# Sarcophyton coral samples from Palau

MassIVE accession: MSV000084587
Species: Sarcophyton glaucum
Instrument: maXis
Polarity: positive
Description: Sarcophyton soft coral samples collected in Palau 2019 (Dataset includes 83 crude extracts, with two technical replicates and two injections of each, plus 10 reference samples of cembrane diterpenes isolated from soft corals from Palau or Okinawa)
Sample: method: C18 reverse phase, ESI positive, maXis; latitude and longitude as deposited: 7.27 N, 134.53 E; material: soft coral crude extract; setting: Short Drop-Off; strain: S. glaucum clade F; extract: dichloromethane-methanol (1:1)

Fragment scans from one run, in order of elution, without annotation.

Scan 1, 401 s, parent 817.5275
135.090 42
175.053 219
815.475 999

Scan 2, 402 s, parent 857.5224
353.197 16
467.272 16
527.296 178
528.300 57
529.301 9
797.500 34
798.503 17
855.505 7
857.522 999

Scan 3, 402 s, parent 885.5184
509.286 30
527.296 461
528.299 143
529.302 30
807.485 45
808.490 23
825.497 42
826.501 20
867.507 41
868.512 23
885.518 999

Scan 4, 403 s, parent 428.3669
84.995 897
144.077 144
267.255 71
369.291 187
370.295 39
428.367 999

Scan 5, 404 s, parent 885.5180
381.195 24
509.284 30
527.296 534
528.299 177
529.304 30
807.484 56
808.489 22
825.497 30
867.508 52
868.515 27
885.518 999

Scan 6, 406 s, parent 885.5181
509.285 35
527.296 598
528.299 199
529.302 35
807.487 57
808.490 33
825.493 39
867.513 52
868.508 31
871.465 66
885.518 999

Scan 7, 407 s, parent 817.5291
121.072 91
135.090 233
147.092 94
149.107 80
175.053 999
176.056 124
213.072 118
213.145 80
215.088 87
217.176 125
253.107 91
259.154 141
431.288 123
433.232 107
449.299 100
465.258 93
689.457 90
815.478 366

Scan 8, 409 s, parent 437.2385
135.090 136
183.081 170
194.079 141
203.081 202
224.097 113
233.103 527
242.108 999
251.114 236
272.121 125
347.180 180
356.191 119
365.192 112
387.178 162
398.220 472
398.723 206
407.227 192
407.727 142
429.190 416

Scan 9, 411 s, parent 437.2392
183.083 198
194.076 115
203.083 205
233.102 556
242.108 999
251.115 215
253.101 116
347.184 111
355.148 128
356.194 91
376.308 113
387.172 87
398.220 514
398.720 201
407.228 248
407.730 184
429.188 258
430.192 119

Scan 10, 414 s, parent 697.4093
321.171 135
322.175 36
339.182 478
340.188 111
341.193 26
380.190 36
381.196 504
382.200 131
383.200 24
593.392 23
637.387 308
638.388 136
639.393 31
697.409 999

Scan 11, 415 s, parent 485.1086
104.074 13
135.088 17
137.032 17
184.054 12
223.046 29
224.047 16
225.041 36
226.029 16
227.020 15
233.106 10
251.029 17
283.027 11
286.998 17
299.049 12
301.051 31
389.213 14
483.260 10
485.108 999

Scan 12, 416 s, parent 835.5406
109.071 327
121.073 280
135.090 545
147.091 264
149.108 354
175.054 999
175.125 238
177.069 236
215.088 280
217.176 382
259.154 447
415.221 287
433.231 531
440.311 508
449.300 377
465.257 676
689.457 236
721.480 235

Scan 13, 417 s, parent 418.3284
108.017 117
336.316 435
337.318 115
354.327 999
355.331 228

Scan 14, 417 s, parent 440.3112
124.009 16
125.016 15
152.044 93
166.061 21
194.095 18
203.082 12
222.130 15
233.102 17
236.145 17
242.108 26
360.315 60
361.316 11
362.298 22
376.310 194
377.313 48
398.723 14
425.288 32
440.311 999

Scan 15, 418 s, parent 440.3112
124.009 17
125.016 15
149.058 16
152.043 102
166.059 22
194.095 14
203.082 16
233.104 23
236.145 20
242.108 19
306.230 12
360.313 81
361.318 11
362.295 18
376.309 189
377.312 28
425.290 33
440.311 999

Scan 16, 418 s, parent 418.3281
108.017 137
336.316 491
337.319 117
354.327 999
355.330 208

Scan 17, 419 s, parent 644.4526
104.076 367
105.079 30
132.074 147
262.237 24
264.253 67
280.250 35
500.480 30
502.496 76
503.498 30
518.491 40
519.489 15
520.505 79
521.512 23
641.417 19
642.430 19
644.453 999

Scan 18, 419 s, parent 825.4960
184.052 74
339.182 141
440.308 37
449.261 131
450.262 66
465.258 53
467.272 152
468.279 63
507.268 204
508.271 69
509.282 118
510.286 38
763.462 35
765.473 731
766.477 373
767.482 110
823.478 281
825.494 999

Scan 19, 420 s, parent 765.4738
339.183 106
340.187 26
365.203 32
449.261 356
450.265 112
451.270 21
681.416 30
682.417 18
747.458 37
748.470 22
765.473 999

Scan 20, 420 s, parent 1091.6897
153.103 42
259.153 139
297.172 42
417.200 50
487.244 999
488.248 342
489.255 70
505.254 62
745.410 63
761.480 92
762.491 53
779.490 100
780.493 45
1019.646 46
1037.651 53

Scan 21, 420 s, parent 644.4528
104.077 346
132.075 147
133.073 73
262.239 187
264.253 430
265.258 80
280.250 197
500.480 265
502.495 556
503.500 154
518.492 238
519.493 108
520.506 537
521.512 193
641.411 124
641.554 142
642.418 75
644.452 999

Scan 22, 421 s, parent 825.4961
184.052 52
339.183 102
396.287 35
447.246 37
449.261 107
450.260 32
465.259 73
467.273 230
468.274 80
507.269 697
508.271 200
509.279 46
543.288 45
765.475 473
766.477 287
767.480 67
823.480 578
825.496 999

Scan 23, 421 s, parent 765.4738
301.202 21
339.183 135
340.188 28
365.202 37
449.262 464
450.266 107
451.270 34
681.415 48
682.420 29
747.464 41
748.470 22
765.474 999

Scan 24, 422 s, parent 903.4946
179.081 49
184.055 56
517.273 171
518.263 55
527.295 65
528.300 82
569.303 150
570.311 68
813.445 84
841.488 51
842.500 44
843.490 205
844.488 131
889.511 60
890.535 46
900.545 62
901.513 999

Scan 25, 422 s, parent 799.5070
107.055 96
135.090 253
147.093 78
159.095 121
173.110 82
175.126 104
215.158 83
217.175 96
467.270 358
468.276 276
469.282 86
517.290 152
721.486 228
722.486 150
781.502 90
782.513 97
797.503 999
799.499 221

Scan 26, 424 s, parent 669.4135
184.051 21
339.182 282
340.187 45
341.194 24
353.199 382
354.204 93
355.178 35
355.208 27
625.418 16
651.406 38
667.403 23
669.413 999

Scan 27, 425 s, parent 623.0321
269.922 37
289.929 58
331.943 81
351.951 71
393.963 171
413.970 97
415.967 116
455.982 150
457.977 53
475.991 182
477.984 305
540.004 928
541.006 89
558.015 298
623.031 999

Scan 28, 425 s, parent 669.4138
339.183 218
340.185 47
353.198 456
354.202 136
355.181 19
355.210 25
625.421 32
651.408 27
667.406 22
669.414 999

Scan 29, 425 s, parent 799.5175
133.074 52
135.091 64
175.053 77
353.201 65
449.261 102
450.267 59
467.273 429
468.278 156
469.285 58
485.275 45
517.290 65
721.483 101
722.489 92
765.477 52
781.507 68
796.487 53
797.497 999
799.507 232

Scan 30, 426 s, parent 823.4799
339.182 97
359.214 37
449.262 102
450.263 44
467.274 184
507.270 283
508.273 98
509.282 118
510.290 51
763.464 37
765.472 922
766.476 425
767.485 94
823.480 999

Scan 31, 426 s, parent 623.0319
289.931 47
290.914 42
331.943 82
351.950 57
393.962 128
413.969 87
415.965 82
455.983 138
457.978 44
475.989 154
477.985 278
478.984 39
540.003 779
541.007 84
558.015 257
623.032 999

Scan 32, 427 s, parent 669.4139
339.182 228
340.184 58
353.198 452
354.201 129
355.178 23
355.206 23
367.185 34
625.421 43
651.408 21
667.400 28
669.413 999

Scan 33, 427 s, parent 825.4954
184.052 74
339.180 57
447.247 24
449.260 78
450.265 27
465.259 27
467.273 53
507.269 156
508.270 59
509.283 108
510.292 65
511.297 31
747.455 30
765.474 472
766.478 242
767.479 53
823.481 548
825.495 999

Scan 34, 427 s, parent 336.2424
195.068 76
224.110 999
225.113 121
336.243 437

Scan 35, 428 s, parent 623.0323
289.932 51
331.942 87
351.950 50
393.962 170
413.970 104
415.965 102
455.981 147
457.978 47
475.989 135
477.985 302
540.003 804
541.006 92
558.015 235
623.032 999

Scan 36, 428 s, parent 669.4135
147.987 16
338.175 18
339.182 129
340.190 51
341.189 18
352.191 18
353.198 362
354.203 99
355.181 34
355.207 31
356.215 34
622.027 20
625.424 27
626.423 15
651.401 33
652.413 22
667.395 43
669.414 999

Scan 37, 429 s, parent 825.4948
184.052 173
339.182 146
449.262 276
450.263 78
465.255 106
467.269 73
507.268 186
508.269 70
509.287 85
513.337 859
514.339 183
747.464 90
763.454 69
765.473 964
766.480 498
767.477 139
823.480 915
825.493 999

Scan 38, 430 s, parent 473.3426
68.997 310
71.049 187
85.067 783
96.996 999
99.086 163
103.008 515
104.013 70
111.014 73
111.087 70
113.105 97
145.024 490
157.024 169
184.052 155
195.154 110
281.269 84
327.283 97
412.273 155
471.328 254

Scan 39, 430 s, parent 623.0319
269.923 36
289.930 40
331.943 73
351.949 60
393.961 155
413.969 111
415.966 111
455.982 144
457.978 40
475.989 144
477.985 277
540.003 756
541.007 83
558.015 265
623.032 999

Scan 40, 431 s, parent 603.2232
482.206 52
483.213 76
488.215 46
497.196 52
498.202 545
499.208 656
500.214 269
501.218 85
520.208 84
525.188 58
526.197 96
527.205 752
528.208 291
529.200 112
543.199 107
544.205 134
548.203 51
603.223 999

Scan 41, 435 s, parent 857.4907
184.052 12
465.272 13
467.275 41
468.278 12
509.286 12
525.281 103
526.284 43
527.295 134
528.301 110
529.307 32
795.444 14
796.464 12
797.479 85
798.497 35
799.484 15
855.500 275
857.492 999

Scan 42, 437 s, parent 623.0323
289.931 50
331.942 71
351.950 62
353.944 38
393.963 175
395.960 37
413.969 98
415.965 101
455.982 137
457.977 57
475.991 139
477.984 308
540.004 795
541.006 98
558.015 298
623.032 999

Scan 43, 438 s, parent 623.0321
289.931 37
331.943 71
351.950 58
393.964 153
413.969 89
415.966 89
455.982 137
457.979 44
475.989 149
477.985 295
540.004 753
541.005 84
558.015 222
623.032 999

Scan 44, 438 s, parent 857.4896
135.090 19
184.050 19
353.198 33
465.250 14
467.271 52
468.275 15
507.265 22
525.280 177
526.283 57
527.296 107
528.303 81
529.298 12
795.477 26
797.471 96
798.469 92
799.478 17
855.500 295
857.490 999

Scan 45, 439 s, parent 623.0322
269.923 37
289.930 46
331.942 77
351.949 57
373.955 38
393.963 172
413.970 124
415.965 125
455.982 159
457.978 58
475.988 162
477.984 317
478.985 41
540.004 806
541.006 105
558.014 263
623.032 999

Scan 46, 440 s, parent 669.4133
147.988 19
205.062 24
339.183 265
340.187 60
341.195 24
352.192 51
353.198 459
354.203 110
355.208 19
651.404 43
667.400 31
669.413 999

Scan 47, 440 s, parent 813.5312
135.089 31
184.052 145
353.199 34
467.275 73
483.264 26
495.280 22
509.297 19
513.336 23
527.297 435
528.299 161
529.300 43
552.533 19
713.403 30
753.498 40
809.486 19
810.490 78
811.515 216
813.530 999

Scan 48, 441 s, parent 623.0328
289.929 51
331.944 96
351.950 57
353.946 35
393.963 175
413.971 109
415.966 108
455.982 151
457.979 36
475.989 160
477.985 274
478.982 37
540.004 798
541.006 79
558.014 272
623.033 999

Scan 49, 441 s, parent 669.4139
338.172 14
339.183 152
340.187 32
341.197 28
352.189 19
353.198 353
354.202 92
355.182 19
355.209 20
625.419 23
651.405 30
652.409 18
667.401 29
669.413 999

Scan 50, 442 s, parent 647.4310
213.142 206
259.156 289
264.253 742
280.251 300
281.177 223
299.188 337
339.222 192
501.482 189
502.494 818
503.497 367
520.505 999
521.510 308
579.382 271
597.393 454
598.397 268
615.407 208
629.421 286
647.430 279

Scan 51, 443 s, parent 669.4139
339.181 127
340.187 35
353.199 307
354.204 92
355.206 16
625.418 18
651.402 22
652.406 16
667.398 23
669.414 999

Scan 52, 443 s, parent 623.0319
269.922 41
289.929 61
331.944 91
351.951 64
393.963 180
395.961 37
413.970 116
415.966 128
455.982 148
457.979 58
475.989 174
477.984 305
540.003 827
541.006 92
558.015 282
623.032 999

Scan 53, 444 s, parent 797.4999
353.199 91
467.272 638
468.276 174
469.280 31
795.483 27
797.499 999

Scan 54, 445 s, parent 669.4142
339.183 339
340.186 78
353.199 895
354.203 258
651.405 38
669.414 999

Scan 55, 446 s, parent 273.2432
81.035 573
93.037 529
95.053 718
105.039 556
107.055 940
109.071 753
119.057 673
121.073 699
123.089 481
133.074 432
135.090 517
147.091 544
149.108 917
161.108 999
163.124 333
175.126 306
189.143 347
217.177 307

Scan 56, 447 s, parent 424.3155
109.020 9
125.031 7
136.047 69
137.055 10
150.064 40
153.031 10
178.098 18
206.132 24
220.147 25
248.184 10
290.238 10
346.300 11
360.314 135
361.317 30
409.292 28
410.291 7
422.298 16
424.315 999

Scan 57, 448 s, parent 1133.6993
135.089 61
259.154 162
269.212 53
297.173 55
417.198 126
456.399 98
487.244 350
488.248 125
505.255 249
506.257 69
697.408 51
761.478 138
762.485 74
763.422 59
1019.646 52
1037.664 51
1131.684 999
1133.694 282

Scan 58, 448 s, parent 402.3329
108.017 124
338.331 999
339.335 214

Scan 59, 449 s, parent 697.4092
353.199 712
354.202 184
367.179 870
368.182 189
369.185 37
697.409 999

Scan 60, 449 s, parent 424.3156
109.019 16
136.047 81
137.052 18
143.057 14
148.047 18
150.064 37
178.096 28
206.130 21
220.150 18
248.181 18
325.194 20
346.293 23
360.313 147
361.318 67
409.291 33
422.243 16
422.299 49
424.314 999
